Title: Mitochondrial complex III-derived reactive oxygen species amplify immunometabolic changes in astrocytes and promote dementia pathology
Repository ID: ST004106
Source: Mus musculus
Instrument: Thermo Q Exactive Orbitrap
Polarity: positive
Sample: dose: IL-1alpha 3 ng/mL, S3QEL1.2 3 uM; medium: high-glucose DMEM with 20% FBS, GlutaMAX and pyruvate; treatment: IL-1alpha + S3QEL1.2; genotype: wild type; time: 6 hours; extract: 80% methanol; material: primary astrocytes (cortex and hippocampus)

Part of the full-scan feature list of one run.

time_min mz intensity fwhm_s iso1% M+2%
7.74 175.119 6.7e5 13 6 -
7.76 83.060 4.2e6 13 - -
7.76 232.048 7.4e5 15 12 15
7.76 199.001 5.4e5 10 - -
7.78 141.066 6.2e5 13 8 -
7.85 83.060 3.5e6 8 - -
7.99 203.139 6.3e5 13 10 -
8.02 165.051 6.2e6 103 - -
8.02 206.077 3.1e6 235 - -
8.02 104.070 1.2e6 22 4 -
8.02 236.038 6.7e5 16 12 15
8.06 148.097 7.6e5 16 6 -
8.08 130.086 5.4e5 30 - -
8.18 72.081 2.4e6 5 - -
8.20 263.085 7.8e5 19 14 16
8.22 126.055 5.7e5 72 - -
8.22 118.081 5.6e5 7 - -
8.24 83.060 3.2e6 11 - -
8.26 241.103 1.7e6 16 11 15
8.26 317.155 5.4e5 11 19 14
8.28 118.086 9.1e7 14 0 -
8.28 119.089 5.3e6 14 3 1
8.28 72.081 4.7e6 9 5 -
8.28 159.113 9.0e5 12 8 -
8.30 114.091 7.9e5 7 - -
8.32 170.092 5.9e6 14 8 1
8.37 116.071 3.3e7 10 0 -
8.37 165.051 8.1e6 64 11 14
8.37 117.074 1.9e6 14 6 -
8.37 124.087 6.7e5 31 - -
8.37 175.119 5.1e5 20 8 -
8.39 83.060 3.2e6 4 - -
8.39 225.072 8.6e5 120 - -
8.39 104.107 7.3e5 5 - -
8.41 72.081 2.5e6 8 - -
8.43 83.060 3.3e6 11 - -
8.47 199.001 9.3e5 15 6 36
8.51 104.107 8.6e6 5 - -
8.54 196.004 5.9e5 9 - -
8.58 104.107 1.4e7 9 - -
8.58 229.154 5.7e5 15 13 -
8.75 83.060 4.0e6 34 - -
8.75 136.076 9.2e5 5 - -
8.79 162.112 2.3e7 10 7 -
8.79 160.133 2.9e6 9 8 -
8.81 146.117 3.3e6 10 8 -
8.88 122.071 6.8e5 8 - -
8.88 223.107 5.6e5 15 13 -
8.92 104.107 1.3e8 9 0 -
8.92 105.110 7.3e6 11 2 -
8.92 123.044 9.6e5 9 - -
8.92 565.187 5.1e5 15 - -
8.94 119.049 6.2e5 16 9 -
8.96 116.070 1.4e6 5 - -
8.96 199.001 7.8e5 9 - -
8.96 104.103 7.6e5 12 - -
8.96 147.044 5.7e5 15 10 -
8.96 196.004 5.0e5 6 5 -
8.98 165.054 4.4e6 15 10 1
8.98 136.076 4.0e6 11 8 -
9.00 182.081 4.0e7 16 10 -
9.00 263.061 1.6e6 25 14 3
9.00 123.044 1.0e6 9 8 -
9.02 265.111 7.1e6 25 11 4
9.02 122.071 1.0e6 18 6 -
9.02 384.113 7.5e5 17 32 -
9.02 226.045 5.1e5 21 10 -
9.04 228.097 6.2e5 9 8 -
9.10 139.050 1.1e6 10 6 -
9.21 170.092 4.6e6 14 8 -
9.21 176.139 5.0e5 28 - -
9.26 175.107 1.9e6 10 7 1
9.32 197.089 6.4e5 14 8 -
9.39 205.068 3.1e6 27 7 1
9.41 265.076 7.3e5 22 - -
9.47 130.086 1.6e6 15 6 -
9.47 162.076 5.9e5 12 - -
9.47 342.139 4.9e5 6 10 -
9.52 104.070 2.4e6 23 5 -
9.54 79.021 5.9e5 46 - -
9.60 166.053 1.6e6 11 5 4
9.60 188.035 5.4e5 11 6 -
9.60 203.139 5.3e5 22 9 -
9.64 83.060 3.5e6 15 - -
9.66 263.061 1.9e6 18 14 13
9.66 105.042 1.2e6 12 4 -
9.66 148.097 7.0e5 15 7 -
9.66 263.073 6.2e5 12 11 -
9.68 203.052 2.6e6 11 6 1
9.68 229.118 2.5e6 20 12 -
9.68 234.077 2.1e6 14 8 4
9.68 391.101 1.5e6 9 13 4
9.68 244.079 1.3e6 10 9 -
9.74 468.141 6.9e5 9 15 -
9.76 230.575 1.2e6 12 26 -
9.78 83.060 6.2e6 7 - -
9.80 258.110 3.6e8 15 9 1
9.80 280.091 9.8e7 9 9 1
9.80 526.197 2.3e7 6 55 -
9.80 537.194 2.0e7 9 18 4
9.80 397.645 1.3e7 7 38 -
9.80 296.065 7.5e6 8 8 6
9.80 269.094 6.4e6 12 26 -
9.80 654.748 2.8e6 6 74 -
9.80 259.107 1.2e6 17 - -
9.80 221.018 1.1e6 8 - -
9.80 270.092 8.7e5 9 26 -
9.80 123.055 8.4e5 102 - -
9.80 124.999 5.6e5 12 - -
9.82 515.212 9.3e6 11 19 4
9.82 794.296 1.9e6 8 33 7
9.82 665.745 1.2e6 5 16 -
9.82 553.168 9.8e5 9 17 25
9.82 537.696 7.9e5 7 - -
9.82 184.073 7.5e5 18 - -
9.82 408.643 5.4e5 6 - -
9.82 457.625 5.3e5 11 29 -
9.86 90.055 7.9e5 8 - -
9.88 120.065 1.1e6 5 - -
9.90 81.045 1.2e6 30 - -
9.90 463.180 1.2e6 9 49 -
9.92 132.071 7.0e5 20 - -
9.94 102.055 8.3e5 5 - -
9.96 133.080 1.1e7 12 7 -
9.96 83.060 6.1e6 11 - -
9.96 389.179 4.6e6 13 15 3
9.96 133.074 2.9e6 12 4 -
9.96 263.146 2.9e6 8 7 -
9.96 411.161 5.7e5 14 18 -
9.98 132.077 2.5e8 12 0 -
9.98 154.058 1.9e6 7 - -
9.98 247.128 1.0e6 11 9 -
9.98 114.066 7.4e5 12 - -
9.98 136.048 5.7e5 8 - -
10.00 90.055 2.2e7 5 - -
10.02 132.082 1.8e6 11 - -
10.02 168.076 1.0e6 12 9 -
10.02 200.072 9.2e5 8 28 -
10.04 129.066 5.8e6 5 5 -
10.04 178.058 5.8e6 14 5 -
10.04 121.069 3.9e6 5 - -
10.04 156.069 2.0e6 8 - -
10.04 234.077 6.9e5 24 - -
10.04 217.129 6.9e5 11 - -
10.06 74.060 3.9e6 6 - -
10.06 156.066 7.1e5 16 - -
10.06 82.052 5.6e5 7 - -
10.08 157.074 3.8e6 7 7 -
10.08 156.070 2.6e6 8 - -
10.08 161.092 9.3e5 12 - -
10.10 90.055 6.5e7 14 4 -
10.10 129.066 4.9e6 14 - -
10.12 156.077 4.3e8 14 7 -
10.12 120.065 1.3e8 14 5 1
10.12 110.071 1.4e7 12 9 -
10.12 157.074 4.7e6 14 6 -
10.12 104.107 2.1e6 5 - -
10.12 81.045 1.3e6 8 9 -
10.12 95.060 7.6e5 19 - -
10.12 82.052 7.2e5 7 - -
10.12 164.091 6.7e5 12 - -
10.12 781.306 5.8e5 8 30 -
10.12 170.092 5.0e5 25 - -
10.14 102.055 1.0e7 7 4 1
10.14 83.060 5.6e6 12 - -
10.14 74.060 4.0e6 9 4 -
10.14 132.066 3.1e6 8 - -
10.14 131.081 2.6e6 12 - -
10.14 91.058 2.3e6 9 12 -
10.14 105.042 9.0e5 7 - -
10.14 89.107 6.3e5 12 - -
10.14 90.058 5.5e5 8 - -
10.14 402.137 5.0e5 13 - -
10.16 90.052 5.6e5 9 - -
10.18 380.166 2.5e7 13 16 3
10.18 402.147 1.8e7 12 15 -
10.18 156.071 2.0e6 7 - -
10.18 418.121 1.1e6 12 17 10
10.18 260.124 8.5e5 12 9 -
10.18 362.155 5.5e5 12 14 -
10.18 760.583 5.3e5 25 - -
10.18 218.113 5.1e5 18 - -
10.20 391.101 2.0e6 19 15 -
10.20 203.052 1.9e6 16 - -
10.20 196.064 1.2e6 12 8 -
10.20 189.123 8.1e5 12 - -
10.20 335.094 7.6e5 13 15 -
10.20 130.086 6.7e5 15 - -
10.20 247.057 6.2e5 11 - -
10.20 146.092 5.4e5 13 - -
10.20 390.105 5.1e5 19 - -
10.20 244.079 5.1e5 19 - -
10.27 132.102 1.3e6 21 - -
10.29 229.118 3.7e6 21 11 -
10.29 74.060 1.2e6 7 - -
10.29 81.045 9.1e5 84 - -
10.29 92.016 6.2e5 12 - -
10.31 169.058 2.2e6 5 - -
10.31 184.181 7.3e5 7 9 9
10.33 110.027 1.4e7 12 3 6
10.33 131.118 8.8e5 5 - -
10.33 103.086 5.1e5 8 - -
10.35 84.044 1.9e6 4 - -
10.35 198.097 1.8e6 5 - -
10.35 104.107 1.7e6 8 6 -
10.35 180.086 1.2e6 5 - -
10.35 101.071 1.2e6 6 - -
10.35 252.107 1.2e6 15 10 -
10.35 342.139 8.4e5 5 - -
10.35 192.123 8.1e5 6 - -
10.35 302.070 7.6e5 5 - -
10.39 83.060 2.5e6 15 - -
10.39 499.056 1.7e6 22 - -
10.39 497.059 1.2e6 22 - -
10.39 501.052 1.1e6 23 - -
10.39 716.061 9.0e5 23 - -
10.39 551.061 7.9e5 20 - -
10.39 660.063 5.7e5 25 - -
10.39 503.050 5.2e5 25 - -
10.39 658.065 5.1e5 25 - -
10.41 137.071 1.9e7 9 7 -
10.41 130.043 1.3e6 12 - -
10.41 177.043 1.1e6 25 - -
10.41 285.046 7.0e5 25 - -
10.43 76.076 4.8e5 7 - -
10.45 713.066 1.2e7 23 12 79
10.45 130.044 2.9e6 5 - -
10.45 282.118 2.9e6 14 10 -
10.45 707.075 1.2e6 22 - -
10.45 143.049 1.2e6 12 - -
10.45 442.059 8.3e5 23 - -
10.45 721.054 7.3e5 25 - -
10.45 550.063 5.4e5 21 - -
10.45 555.055 5.4e5 19 - -
10.45 283.049 5.3e5 15 - -
10.45 605.060 5.1e5 20 - -
10.47 126.022 4.2e7 12 2 4
10.47 711.069 9.9e6 23 13 -
10.47 290.134 5.7e6 13 13 -
10.47 709.072 5.4e6 23 16 -
10.47 717.060 5.2e6 23 10 42
10.47 338.049 3.5e6 25 - -
10.47 167.048 3.0e6 12 - -
10.47 178.071 2.4e6 26 9 -
10.47 251.036 2.3e6 11 - -
10.47 444.056 2.2e6 23 11 107
10.47 336.052 1.9e6 25 - -
10.47 147.098 1.0e6 6 - -
10.47 450.047 6.6e5 22 - -
10.49 147.071 7.5e6 15 - -
10.49 130.046 2.6e6 14 - -
10.49 448.050 1.4e6 23 - -
10.49 147.063 1.1e6 10 - -
10.49 147.056 1.0e6 7 - -
10.49 523.048 7.0e5 12 - -
10.49 773.076 5.3e5 10 - -
10.49 287.043 5.0e5 23 - -
10.51 148.004 1.4e6 21 - -
10.51 391.053 1.0e6 23 - -
10.51 395.047 5.8e5 23 - -
10.53 147.076 1.4e9 13 6 1
10.53 130.050 4.8e8 14 5 1
10.53 171.076 4.3e7 14 9 1
10.53 84.044 1.7e7 14 5 -
10.53 101.071 1.2e7 9 5 -
10.53 148.073 1.1e7 13 5 -
10.53 131.047 1.9e6 8 - -
10.53 552.059 1.1e6 22 - -
10.53 554.056 1.0e6 21 - -
10.53 293.145 7.9e5 9 - -
10.55 90.055 8.0e6 13 - -
10.55 340.047 2.7e6 26 - -
10.55 342.044 1.2e6 25 - -
10.55 225.053 1.1e6 9 - -
10.55 393.050 9.8e5 25 - -
10.55 129.066 8.8e5 13 9 -
10.55 398.033 6.8e5 12 - -
10.57 169.058 4.8e6 9 7 -
10.57 553.058 1.1e6 21 - -
10.57 147.061 1.0e6 8 - -
10.57 179.040 1.0e6 25 - -
10.57 147.093 7.9e5 13 - -
10.57 147.100 6.2e5 5 - -
10.57 292.102 5.7e5 16 - -
10.57 185.032 5.2e5 11 - -
10.59 310.112 2.0e6 16 18 21
10.59 131.055 6.0e5 16 - -
10.61 170.057 2.1e6 12 - -
10.63 104.070 2.2e6 14 - -
10.63 318.129 9.3e5 22 - -
10.63 274.092 6.3e5 19 - -
10.65 133.061 1.1e6 5 - -
10.65 169.985 8.5e5 14 - -
10.65 144.982 5.7e5 28 - -
10.70 79.021 7.1e5 366 - -
10.74 117.066 1.4e6 5 - -
10.76 133.061 6.1e6 11 5 -
10.76 266.123 5.2e5 11 10 -
10.78 76.039 1.9e7 7 3 -
10.78 332.561 5.3e6 12 27 -
10.78 686.097 6.6e5 11 - -
10.78 360.149 5.3e5 17 18 -
10.80 664.115 4.8e6 12 26 7
10.82 76.039 2.7e7 6 2 1
10.82 106.050 2.7e7 4 - -
10.82 117.066 2.8e6 5 6 8
10.82 163.071 2.1e6 12 - -
10.82 123.055 2.1e6 32 7 -
10.84 227.113 1.6e7 13 9 -
10.84 120.065 8.8e6 19 - -
10.84 249.095 6.8e5 11 - -
10.86 309.129 3.0e7 11 12 2
10.86 216.063 2.3e7 12 6 1
10.86 118.061 8.3e6 12 3 -
10.86 284.079 6.8e6 13 9 4
10.86 188.066 8.2e5 12 - -
10.86 254.019 6.8e5 11 - -
10.86 291.118 6.6e5 11 - -
10.86 119.089 5.3e5 208 - -
10.88 117.066 2.8e6 6 6 8
10.88 198.052 1.1e6 11 - -
10.88 150.076 9.6e5 11 - -
10.88 106.046 6.2e5 4 - -
10.90 238.045 7.6e6 11 6 1
10.90 83.060 3.4e6 21 - -
10.90 88.039 3.3e6 7 3 -
10.90 104.070 2.0e6 18 - -
10.90 431.118 1.3e6 8 13 -
10.90 418.192 5.4e5 11 - -
10.92 106.050 9.8e7 9 4 1
10.92 156.077 4.3e7 15 6 1
10.92 331.111 3.2e6 11 13 -
10.92 169.058 2.0e6 12 - -
10.92 260.027 1.3e6 11 - -
10.92 150.014 1.2e6 12 - -
10.92 152.047 9.6e5 297 - -
10.92 453.100 8.8e5 9 17 -
10.92 306.061 7.6e5 9 - -
10.94 212.095 9.5e6 18 7 4
10.94 118.086 8.9e6 212 - -
10.94 162.076 1.9e6 13 8 74
10.94 365.105 1.4e6 11 15 -
10.94 110.071 1.0e6 18 13 -
10.94 89.107 7.3e5 15 - -
10.94 272.079 5.9e5 12 - -
10.94 347.084 5.4e5 11 - -
10.96 399.144 2.1e7 12 16 4
10.96 136.062 4.6e6 5 - -
10.96 258.110 3.4e6 14 9 -
10.96 114.066 2.3e6 4 - -
10.96 116.070 1.1e6 9 - -
10.96 175.119 9.4e5 11 4 -
10.96 104.107 9.3e5 6 - -
10.96 760.584 6.8e5 64 51 18
10.96 164.092 6.4e5 9 - -
10.96 98.071 6.4e5 145 - -
10.96 298.096 6.2e5 11 - -
10.96 171.113 5.0e5 100 - -
10.96 113.071 5.0e5 9 - -
10.98 176.103 2.7e7 9 7 1
10.98 159.076 9.0e6 8 6 -
10.98 198.085 3.9e6 7 5 -
10.98 114.091 1.0e6 174 - -
10.98 186.077 9.6e5 4 - -
10.98 194.084 7.0e5 18 - -
10.98 238.092 6.3e5 13 - -
10.98 260.074 6.2e5 7 - -
11.00 214.059 7.7e5 7 - -
11.02 262.050 2.0e7 7 3 4
11.02 90.055 2.0e6 13 - -
11.02 399.130 8.3e5 10 - -
11.02 263.049 5.2e5 7 - -
11.02 241.129 5.1e5 8 - -
11.02 421.110 5.0e5 6 - -
11.04 206.055 3.9e6 15 5 -
11.04 222.029 5.4e5 10 - -
11.08 389.121 1.8e6 10 9 -
11.08 582.210 9.3e5 10 25 -
11.08 395.160 7.7e5 14 16 -
11.10 251.069 5.0e5 18 - -
11.12 83.060 3.9e6 33 5 -
11.12 427.105 3.7e6 11 15 3
11.12 550.205 1.5e6 7 20 -
11.12 185.070 1.2e6 18 - -
11.12 125.000 7.9e5 15 - -
11.12 242.126 6.8e5 12 - -
11.14 184.073 3.5e8 18 6 1
11.14 367.139 9.2e7 11 10 2
11.16 268.102 6.0e5 15 15 -
11.18 148.060 1.0e6 13 - -
11.20 513.139 1.9e6 15 17 -
11.20 339.107 1.4e6 11 11 -
11.20 120.065 1.3e6 4 - -
11.20 219.097 1.1e6 17 11 -
11.20 428.178 8.4e5 11 20 -
11.22 156.042 6.6e5 15 - -
11.24 491.156 4.3e6 12 17 4
11.28 245.113 1.5e6 12 13 -
11.28 250.047 1.3e6 15 8 -
11.28 276.119 8.8e5 18 12 -
